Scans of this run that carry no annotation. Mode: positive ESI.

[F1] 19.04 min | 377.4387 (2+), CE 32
(260.931 : 10) (278.941 : 14) (296.953 : 17) (298.948 : 9) (312.373 : 7) (316.958 : 12) (321.378 : 13) (321.873 : 7) (328.395 : 12) (331.400 : 8) (331.895 : 9) (337.404 : 8) (340.403 : 25) (340.903 : 12) (345.207 : 8) (346.922 : 9) (347.407 : 11) (348.907 : 12) (349.409 : 100) (349.909 : 40) (353.180 : 16) (353.677 : 20) (354.177 : 8) (356.414 : 19) (356.914 : 11) (358.415 : 22) (358.914 : 11) (365.420 : 7)

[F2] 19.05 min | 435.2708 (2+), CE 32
(71.073 : 5) (71.086 : 5) (86.096 : 42) (95.085 : 4) (125.000 : 14) (155.961 : 5) (163.016 : 18) (170.995 : 7) (171.994 : 6) (174.992 : 5) (184.074 : 48) (189.006 : 8) (190.004 : 6) (211.027 : 7) (213.045 : 4) (214.039 : 9) (265.073 : 4) (267.086 : 5) (361.175 : 4) (362.179 : 4) (363.186 : 8) (364.181 : 23) (365.182 : 5) (447.286 : 10) (506.360 : 100) (507.363 : 23) (508.367 : 4) (528.344 : 11)

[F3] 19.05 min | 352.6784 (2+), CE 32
(57.070 : 11) (147.117 : 7) (191.143 : 16) (202.870 : 7) (203.874 : 13) (204.875 : 5) (219.865 : 8) (220.881 : 6) (221.885 : 9) (222.018 : 8) (230.062 : 7) (246.091 : 7) (262.049 : 18) (264.029 : 5) (271.111 : 7) (278.080 : 21) (279.080 : 5) (291.080 : 7) (305.942 : 21) (306.940 : 8) (323.954 : 27) (324.647 : 18) (324.956 : 9) (325.147 : 6) (344.659 : 6) (352.678 : 100) (403.203 : 19) (459.265 : 22)

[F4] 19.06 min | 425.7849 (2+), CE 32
(71.085 : 4) (86.096 : 30) (104.107 : 7) (125.000 : 12) (163.015 : 4) (184.074 : 100) (185.077 : 6) (256.005 : 5) (259.001 : 7) (294.152 : 13) (295.153 : 10) (345.210 : 75) (346.211 : 9) (365.191 : 14) (386.194 : 4) (387.198 : 13) (399.265 : 6) (400.276 : 32) (400.773 : 9) (409.281 : 8) (416.290 : 5) (417.280 : 10) (464.351 : 15) (490.364 : 18) (491.374 : 6) (506.360 : 46) (507.359 : 9) (553.296 : 5)

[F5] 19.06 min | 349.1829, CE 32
(70.910 : 1) (104.864 : 1) (105.992 : 1) (139.016 : 1) (162.988 : 1) (199.868 : 1) (200.880 : 6) (216.874 : 5) (218.891 : 6) (231.039 : 1) (272.982 : 5) (284.937 : 1) (290.968 : 1) (302.947 : 7) (320.959 : 9) (338.964 : 1) (349.183 : 100)

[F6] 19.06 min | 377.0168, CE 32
(57.070 : 8) (60.993 : 7) (96.938 : 8) (202.873 : 21) (218.870 : 10) (220.881 : 7) (257.931 : 12) (271.860 : 11) (278.943 : 24) (296.954 : 33) (302.796 : 10) (314.962 : 10) (316.959 : 16) (320.882 : 9) (321.379 : 17) (328.403 : 19) (337.410 : 10) (340.406 : 30) (346.920 : 16) (348.412 : 25) (348.912 : 20) (349.408 : 100) (349.912 : 8) (352.677 : 67) (353.177 : 45) (353.678 : 33) (356.412 : 10) (358.414 : 27)

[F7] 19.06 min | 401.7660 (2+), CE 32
(57.034 : 8) (57.070 : 15) (83.085 : 9) (85.100 : 11) (86.096 : 57) (125.000 : 12) (131.000 : 12) (157.016 : 9) (158.995 : 8) (170.995 : 12) (174.989 : 14) (181.053 : 8) (184.073 : 39) (185.011 : 14) (189.005 : 27) (203.023 : 18) (283.264 : 17) (302.764 : 10) (312.300 : 9) (332.173 : 8) (337.170 : 11) (339.181 : 11) (340.181 : 13) (464.347 : 100) (465.352 : 25) (490.368 : 78) (491.363 : 14) (648.805 : 8)

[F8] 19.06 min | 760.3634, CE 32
(86.096 : 10) (125.000 : 7) (184.073 : 100) (185.076 : 4)

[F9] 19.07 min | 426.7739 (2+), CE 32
(67.054 : 3) (69.070 : 3) (71.073 : 4) (71.086 : 5) (86.096 : 37) (104.107 : 6) (125.000 : 15) (140.984 : 4) (155.962 : 5) (184.036 : 4) (184.073 : 100) (185.077 : 7) (189.006 : 4) (190.004 : 3) (256.003 : 3) (345.210 : 21) (346.212 : 17) (362.170 : 9) (387.197 : 3) (401.280 : 4) (417.294 : 10) (417.789 : 5) (464.351 : 24) (465.359 : 5) (490.365 : 26) (491.364 : 9) (506.359 : 9) (507.362 : 14)

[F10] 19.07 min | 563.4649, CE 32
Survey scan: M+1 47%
(55.055 : 2) (57.070 : 2) (58.973 : 1) (71.086 : 2) (83.086 : 2) (97.101 : 2) (285.243 : 2) (302.776 : 2) (313.275 : 1) (563.467 : 100)

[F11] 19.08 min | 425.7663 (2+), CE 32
(81.069 : 4) (86.096 : 25) (93.069 : 3) (104.107 : 7) (125.000 : 9) (184.073 : 100) (185.076 : 8) (258.999 : 5) (264.267 : 3) (294.152 : 14) (294.651 : 4) (295.157 : 8) (301.155 : 5) (345.211 : 27) (359.159 : 4) (362.166 : 4) (365.192 : 9) (387.195 : 5) (400.277 : 35) (400.776 : 12) (409.282 : 8) (409.778 : 4) (416.286 : 4) (417.282 : 4) (464.345 : 4) (490.367 : 20) (491.362 : 5) (506.359 : 14)

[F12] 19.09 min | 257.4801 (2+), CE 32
(67.936 : 9) (87.080 : 10) (125.027 : 40) (140.069 : 21) (145.966 : 8) (146.975 : 8) (166.945 : 9) (180.962 : 75) (182.942 : 10) (194.978 : 39) (196.956 : 69) (197.957 : 10) (199.871 : 9) (200.894 : 7) (202.885 : 38) (203.882 : 12) (210.973 : 100) (211.976 : 9) (214.967 : 17) (216.887 : 9) (217.883 : 31) (218.882 : 33) (219.881 : 8) (220.885 : 10) (224.990 : 26) (227.455 : 22) (228.984 : 11) (243.003 : 18)

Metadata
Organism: Homo sapiens
Mass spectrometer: Thermo Q Exactive HF-X Orbitrap
Study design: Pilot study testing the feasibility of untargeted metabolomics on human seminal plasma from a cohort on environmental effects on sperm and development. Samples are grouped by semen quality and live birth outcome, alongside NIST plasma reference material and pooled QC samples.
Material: NIST SRM 1950 blood plasma
Run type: standard
Run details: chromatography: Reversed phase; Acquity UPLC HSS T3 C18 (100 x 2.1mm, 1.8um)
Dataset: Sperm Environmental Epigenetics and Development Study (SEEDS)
